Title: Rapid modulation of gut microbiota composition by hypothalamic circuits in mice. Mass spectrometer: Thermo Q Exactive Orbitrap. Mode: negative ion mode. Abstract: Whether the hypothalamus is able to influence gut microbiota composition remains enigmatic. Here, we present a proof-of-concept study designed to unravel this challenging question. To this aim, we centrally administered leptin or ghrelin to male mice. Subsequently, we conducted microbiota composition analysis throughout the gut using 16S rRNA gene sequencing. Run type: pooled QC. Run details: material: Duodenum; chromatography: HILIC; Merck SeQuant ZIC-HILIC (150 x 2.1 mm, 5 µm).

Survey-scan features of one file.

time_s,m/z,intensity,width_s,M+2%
605,258.8190,9.4e4,22,-
605,185.9482,8.8e4,48,-
605,460.2411,8.3e4,25,-
605,146.9398,7.5e4,61,-
605,132.0314,7.3e4,48,-
605,175.0033,3.9e4,25,-
605,136.0527,3.0e4,35,-
608,378.1633,3.5e5,13,-
608,400.2202,2.2e5,16,-
608,395.1703,2.0e5,25,-
608,157.9322,1.4e5,44,-
608,273.0201,1.1e5,77,-
608,408.8811,9.8e4,38,-
608,229.0035,8.6e4,38,-
608,435.1888,7.1e4,25,-
608,230.9408,5.9e4,48,-
608,327.0938,5.2e4,13,-
612,487.2514,4.6e5,16,-
612,133.0114,3.0e5,19,-
612,133.0106,2.0e5,54,-
612,197.0674,1.7e5,44,-
612,116.0366,1.1e5,77,-
612,178.0519,9.8e4,44,-
612,381.1543,7.8e4,22,-
612,183.0052,7.7e4,45,-
612,154.0157,7.5e4,48,-
612,132.9743,4.9e4,44,-
615,244.1303,5.1e5,13,-
615,164.9872,4.9e5,13,-
615,184.9934,4.3e5,16,-
615,233.9302,3.9e5,64,-
615,71.0139,3.4e5,13,-
615,405.1451,2.7e5,10,-
615,345.1779,1.9e5,29,-
615,239.0774,1.5e5,57,-
615,280.1069,1.1e5,13,-
615,374.0944,1.1e5,10,-
615,231.9199,1.1e5,44,-
615,96.0099,1.0e5,80,-
615,218.1038,8.8e4,47,-
615,416.2149,8.6e4,25,-
615,214.8806,8.2e4,22,-
615,431.2150,7.5e4,29,-
615,165.8376,6.6e4,22,-
615,273.9419,5.3e4,25,-
615,149.9924,4.2e4,19,-
618,256.0285,5.7e5,13,-
618,174.0570,4.6e5,13,-
618,90.9812,3.6e5,25,-
618,249.9422,3.6e5,64,-
618,267.9525,3.5e5,54,-
618,186.9347,2.7e5,64,-
618,138.9719,2.5e5,13,-
618,188.9427,1.7e5,44,-
618,302.0728,1.5e5,19,-
618,159.8798,1.4e5,22,-
618,513.2672,1.4e5,35,-
618,151.0623,1.4e5,41,-
618,137.0368,9.0e4,73,-
618,161.8768,7.4e4,22,-
618,94.9726,7.3e4,274,-
618,222.9031,5.2e4,25,-
618,166.0156,4.7e4,32,-
618,152.0305,4.6e4,35,-
618,299.9191,4.4e4,25,-
621,172.9588,4.8e5,38,-
621,245.1143,4.7e5,16,-
621,120.0137,3.6e5,22,-
621,332.1253,2.6e5,25,-
621,236.9715,2.3e5,16,-
621,118.0524,2.0e5,54,-
621,389.2041,2.0e5,25,-
621,114.0573,2.0e5,35,-
621,116.9299,1.8e5,25,-
621,154.0587,1.6e5,41,-
621,425.1808,1.5e5,32,-
621,182.9811,1.1e5,25,-
621,96.9611,1.0e5,22,-
621,137.1057,8.8e4,41,-
621,142.9450,8.5e4,32,-
621,115.0414,8.3e4,131,-
621,82.9544,7.4e4,80,-
621,236.0052,7.3e4,35,-
621,174.0990,5.7e4,19,-
621,427.1778,5.6e4,25,-
621,249.9219,5.4e4,22,-
621,150.0407,5.3e4,29,-
621,104.0363,5.3e4,41,-
621,417.1991,4.7e4,25,-
621,128.0729,4.5e4,32,-
621,143.9531,4.4e4,25,-
621,141.0206,4.4e4,25,-
624,444.2100,5.8e5,13,-
624,235.9539,5.6e5,22,-
624,209.0672,5.6e5,105,-
624,248.9219,5.2e5,29,-
624,318.1671,5.1e5,19,-
624,210.9322,4.1e5,25,-
624,354.1438,3.2e5,13,-
624,375.1885,3.0e5,13,-
624,113.0006,1.9e5,54,-
624,329.1829,1.5e5,19,-
624,142.9997,1.4e5,35,-
624,144.9246,1.3e5,29,-
624,320.1287,1.1e5,22,-
624,175.9427,9.9e4,67,-
624,365.1597,9.1e4,13,-
624,371.1935,9.0e4,19,-
624,229.1559,8.9e4,25,-
624,286.9117,8.7e4,22,-
624,100.9345,8.4e4,25,-
624,172.0263,7.4e4,44,-
624,356.1416,7.0e4,22,-
624,112.0247,6.1e4,35,-
624,219.9634,6.1e4,22,-
624,120.0711,5.9e4,25,-
624,92.0351,5.9e4,32,-
624,134.0008,5.4e4,38,-
624,69.0094,5.2e4,38,-
624,236.9535,4.9e4,22,-
624,375.2756,4.8e4,38,-
624,189.9408,4.2e4,25,-
624,227.9371,4.1e4,16,-
624,213.1249,4.0e4,29,-
624,237.9504,3.9e4,19,-
628,151.0272,5.0e5,102,-
628,203.9373,2.7e5,38,-
628,145.0518,2.0e5,51,-
628,144.0314,1.5e5,48,-
628,157.9772,1.1e5,38,-
628,129.0400,1.1e5,51,-
628,158.0833,9.6e4,44,-
628,159.9730,9.4e4,22,-
628,140.9817,8.6e4,25,-
628,90.9882,8.2e4,186,-
628,153.0317,7.4e4,41,-
628,158.0469,5.4e4,41,-
628,192.0675,5.4e4,47,-
628,142.0520,4.5e4,57,-
628,325.1370,4.2e4,29,-
628,219.9088,3.1e4,22,-
631,219.0150,3.9e5,64,-
631,190.0189,2.2e5,16,-
631,201.1251,2.0e5,48,-
631,207.9947,1.8e5,13,-
631,80.9656,1.8e5,16,-
631,224.0781,1.6e5,48,-
631,177.0414,1.4e5,64,-
631,310.1176,1.3e5,13,-
631,88.0045,1.3e5,73,-
631,196.0751,9.8e4,16,-
631,373.1730,9.7e4,16,-
631,217.0656,9.7e4,19,-
631,157.0377,7.0e4,57,-
631,170.8342,6.3e4,19,-
631,159.0311,6.0e4,35,-
631,125.0369,5.8e4,19,-
631,114.9911,5.7e4,77,-
631,192.9295,5.6e4,48,-
631,453.2854,5.5e4,92,-
631,186.0780,5.5e4,19,-
631,115.0162,3.9e4,22,-
631,243.1714,3.1e4,35,-
631,61.9896,3.0e4,38,-
634,274.1405,4.5e5,16,-
634,146.0834,2.4e5,22,-
634,112.0417,1.6e5,32,-
634,430.2307,1.5e5,9,-
634,315.1673,1.5e5,22,-
634,614.3172,1.0e5,22,-
634,197.0229,9.2e4,86,-
634,145.0630,5.4e4,57,-
634,139.0526,5.1e4,19,-
634,126.9063,4.9e4,32,-
634,91.0974,4.2e4,25,-
637,174.9085,5.1e5,9,-
637,244.1303,4.9e5,13,-
637,301.1518,4.9e5,19,-
637,258.1458,2.7e5,9,-
637,277.0862,1.7e5,13,-
637,92.0107,9.1e4,51,-
637,123.0628,4.9e4,54,-
637,442.2306,4.6e4,48,-
643,146.0293,4.0e5,16,-
643,120.9290,3.6e5,19,-
643,128.9547,3.1e5,13,-
643,286.8532,1.5e5,13,-
643,202.8928,7.0e4,16,-
643,288.8507,5.4e4,13,-
647,550.7631,3.7e5,13,-
647,632.7288,3.4e5,13,-
647,170.9978,2.2e5,10,-
647,634.7273,2.0e5,13,-
647,716.6901,1.8e5,13,-
647,145.9509,1.5e5,16,-
647,172.9866,1.3e5,16,-
647,280.9078,1.0e5,19,-
647,196.9477,9.0e4,42,-
647,185.0939,7.5e4,67,-
647,370.8149,7.3e4,13,-
647,364.8698,6.7e4,16,-
647,248.0777,3.7e4,22,-
650,466.8028,5.4e5,13,-
650,128.9676,3.4e5,16,-
650,718.6886,9.5e4,13,-
650,266.9497,5.9e4,13,-
653,134.0484,2.1e5,29,-
653,128.9224,1.7e5,16,-
659,163.0259,6.1e5,90,-
659,125.0056,5.6e5,13,-
659,191.9955,4.0e5,10,-
659,208.0832,6.8e4,26,-
663,130.0522,6.6e5,16,-
666,160.0626,6.0e5,19,-
666,126.0210,7.2e4,26,-
666,162.0500,6.7e4,102,-
666,82.9466,6.2e4,13,-
669,274.1406,6.2e5,13,-
669,218.9639,5.8e5,13,-
669,172.9588,5.5e5,13,-
669,345.1781,5.0e5,13,-
669,187.9425,4.1e5,13,-
669,68.9958,3.8e5,29,-
669,232.9314,3.4e5,13,-
669,175.0257,3.3e5,13,-
669,173.0101,3.2e5,13,-
669,375.1892,3.0e5,10,-
669,119.0493,2.9e5,10,-
669,122.0593,2.9e5,10,-
669,149.0465,2.8e5,13,-
669,154.9998,2.5e5,13,-
669,229.9375,2.2e5,13,-
669,386.2048,2.1e5,13,-
669,83.0256,2.0e5,38,-
669,203.9373,2.0e5,13,-
669,144.9929,1.8e5,16,-
669,514.2835,1.8e5,13,-
669,190.0189,1.7e5,13,-
669,130.9312,1.5e5,13,-
669,66.0098,1.5e5,19,-
669,72.9932,1.3e5,13,-
669,432.2101,1.2e5,10,-
669,112.0417,1.0e5,10,-
669,169.0516,1.0e5,16,-
669,116.9300,1.0e5,25,-
669,191.0205,9.9e4,13,-
669,144.9246,9.2e4,54,-
669,402.1999,8.0e4,16,-
669,103.0048,7.8e4,29,-
669,135.9721,7.8e4,19,-
669,159.0674,7.8e4,29,-
669,233.9302,7.3e4,25,-
669,206.0675,7.1e4,58,-
669,446.2258,7.0e4,13,-
669,217.1199,6.5e4,29,-
669,249.9422,6.2e4,29,-
669,390.8702,5.7e4,25,-
669,372.1889,5.7e4,19,-
669,183.0052,5.2e4,254,-
669,156.0063,4.6e4,22,-
669,245.9473,3.4e4,22,-
672,91.0277,4.2e5,57,-
672,302.1357,2.8e5,9,-
672,71.0139,2.2e5,29,-
672,182.9807,8.2e4,16,-
672,301.1520,7.9e4,32,-
675,214.0242,3.0e5,13,-
675,273.0199,1.6e5,35,-
675,92.0107,9.0e4,48,-
675,121.0056,4.5e4,29,-
679,133.0118,4.2e5,22,-
682,78.9594,6.5e5,13,-
682,156.9918,4.1e5,13,-
682,242.0551,2.7e5,9,-
682,173.0940,1.8e5,16,-
682,91.0154,1.5e5,22,-
682,158.0833,7.1e4,32,-
682,401.2912,6.3e4,22,-
682,186.9345,5.4e4,25,-
682,267.9525,5.4e4,25,-
685,221.0607,6.7e5,10,-
685,146.9671,5.1e5,22,-
685,68.9958,3.9e5,16,-
685,288.1199,3.5e5,10,-
685,187.1096,3.3e5,16,-
685,86.0001,3.1e5,38,-
685,178.9736,2.9e5,13,-
685,361.1732,1.9e5,19,-
685,388.1839,1.9e5,10,-
685,182.9976,1.5e5,58,-
685,130.0522,1.5e5,29,-
685,136.8644,1.2e5,19,-
688,132.8691,4.8e5,13,-
688,134.8664,2.9e5,19,-
688,71.0139,2.4e5,13,-
688,190.9293,2.3e5,16,-
688,133.0196,2.0e5,29,-
688,175.0257,1.7e5,13,-
688,296.9815,1.4e5,16,-
688,254.9815,8.9e4,13,-
688,96.0100,8.3e4,38,-
688,144.0677,7.7e4,35,-
688,146.9398,7.2e4,32,-
688,139.0048,4.3e4,29,-
691,75.0090,4.7e5,141,-
691,193.0360,4.2e5,19,-
691,129.0401,1.2e5,13,-
691,162.9835,8.0e4,35,-
691,279.2329,7.2e4,131,-
691,157.0377,6.2e4,19,-
691,140.0365,5.8e4,95,-
691,144.0466,4.9e4,106,-
695,168.0287,4.8e5,13,-
695,91.0275,4.1e5,35,-
695,91.0184,9.8e4,58,-
695,73.0296,5.1e4,51,-
698,346.0560,4.8e5,48,-
698,304.0026,3.4e5,16,-
698,371.9904,2.5e5,10,-
698,170.9453,1.4e5,16,-
698,94.0122,6.0e4,16,-
701,792.8620,6.7e5,10,-
701,102.9579,5.7e5,19,-
701,387.1145,5.6e5,13,-
701,622.8925,4.5e5,10,-
701,860.8514,4.2e5,10,-
701,330.9637,2.5e5,10,-
701,414.0432,2.5e5,19,-
701,127.0026,2.5e5,16,-
701,758.8698,2.4e5,13,-
701,157.0129,2.1e5,26,-
701,534.9249,1.8e5,10,-
701,306.9190,1.7e5,13,-
701,262.9758,1.6e5,16,-
701,466.9386,1.5e5,13,-
701,482.0304,1.5e5,13,-
701,62.2413,1.4e5,13,-
704,112.9923,5.0e5,16,-
704,112.9542,2.5e5,16,-
704,112.9935,2.1e5,19,-
704,112.9790,1.6e5,13,-
704,265.9502,9.6e4,10,-
704,250.9758,9.3e4,13,-
704,222.9842,6.3e4,32,-
704,246.9601,5.7e4,26,-
704,138.0321,5.3e4,99,-
704,264.9338,4.0e4,19,-
707,84.9912,1.4e5,35,-
707,194.9894,8.7e4,35,-
707,290.9707,4.5e4,35,-
711,323.0287,5.6e5,16,-
711,391.0161,1.8e5,13,-
711,127.0527,1.7e5,13,-
714,201.0023,4.1e4,45,-
714,261.0227,3.8e4,26,-
717,164.0399,1.0e5,13,-
717,153.0317,3.2e4,19,-
720,267.0208,2.3e5,10,-
720,240.0105,2.1e5,13,-
720,226.0394,1.1e5,13,-
720,229.0038,9.2e4,48,-
720,72.0091,5.3e4,22,-
720,347.0595,4.4e4,42,-
720,129.0400,4.2e4,58,-
720,289.0675,3.7e4,67,-
720,165.0314,2.7e4,35,-
724,113.0370,3.2e5,13,-
724,74.0249,2.2e5,22,-
724,114.0208,1.7e5,13,-
724,92.0107,9.5e4,61,-
724,176.0306,9.3e4,13,-
727,137.0418,5.9e5,16,-
727,90.9811,3.8e5,106,-
727,212.0418,3.0e5,13,-
727,131.0362,2.5e5,26,-
727,185.0230,2.4e5,13,-
727,299.0053,1.8e5,13,-
727,238.9943,1.4e5,16,-
727,283.0782,1.2e5,13,-
727,119.0362,8.0e4,90,-
727,154.9998,6.9e4,45,-
727,306.9809,6.8e4,22,-
727,140.0366,4.7e4,154,-
727,121.0055,3.5e4,26,-
727,160.0625,3.4e4,32,-
727,175.0032,3.1e4,35,-
727,156.0063,2.9e4,13,-
730,200.0184,2.8e5,13,-
730,221.9999,1.7e5,22,-
730,289.9868,9.3e4,19,-
730,90.9846,8.5e4,35,-
730,217.0081,8.4e4,26,-
730,239.0774,7.5e4,54,-
730,126.9063,7.0e4,109,-
730,110.0372,4.1e4,19,-
730,220.9611,3.2e4,32,-
730,173.9584,2.8e4,38,-
733,68.9958,4.0e5,45,-
733,142.9828,2.6e5,38,-
733,174.0029,1.0e5,26,-
